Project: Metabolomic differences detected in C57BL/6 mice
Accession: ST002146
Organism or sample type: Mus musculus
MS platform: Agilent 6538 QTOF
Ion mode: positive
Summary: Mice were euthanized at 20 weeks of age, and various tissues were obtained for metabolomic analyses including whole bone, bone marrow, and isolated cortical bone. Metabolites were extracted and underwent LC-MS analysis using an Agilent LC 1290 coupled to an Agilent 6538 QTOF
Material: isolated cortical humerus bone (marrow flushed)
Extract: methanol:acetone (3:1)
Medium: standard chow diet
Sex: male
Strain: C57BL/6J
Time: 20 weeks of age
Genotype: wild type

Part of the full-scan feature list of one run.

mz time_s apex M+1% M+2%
122.095 11 1.6e5 - -
103.952 11 8.5e4 - -
124.082 11 5.5e4 10 -
105.951 11 3.9e4 - -
135.001 11 9.1e3 - -
102.127 14 2.6e5 8 -
100.109 14 3.0e4 8 -
226.948 15 2.9e4 5 -
150.123 17 1.8e4 - -
294.932 17 1.2e4 9 -
162.123 17 9.7e3 - -
108.077 17 9.2e3 - -
158.959 19 1.9e4 - -
136.110 21 4.3e4 - -
123.088 29 9.2e4 - -
643.288 49 4.4e4 35 -
439.127 49 3.7e4 - -
685.423 49 3.0e4 44 -
441.126 49 1.9e4 24 -
708.504 49 1.2e4 - -
694.393 49 9.9e3 - -
659.281 51 4.5e4 37 10
553.251 51 3.2e4 39 -
682.358 51 2.8e4 38 -
817.328 51 1.7e4 - -
576.326 51 1.5e4 47 -
710.384 51 1.4e4 41 -
425.281 51 1.2e4 - -
453.312 51 1.1e4 31 -
433.251 52 2.1e4 31 -
442.252 52 1.2e4 - -
343.216 52 9.1e3 - -
521.299 53 1.1e5 - -
398.235 53 3.2e4 - -
610.352 55 4.5e4 24 -
304.292 55 1.7e4 - -
326.373 55 1.2e4 - -
298.340 55 1.1e4 - -
567.336 55 1.1e4 - -
361.229 56 1.6e4 - -
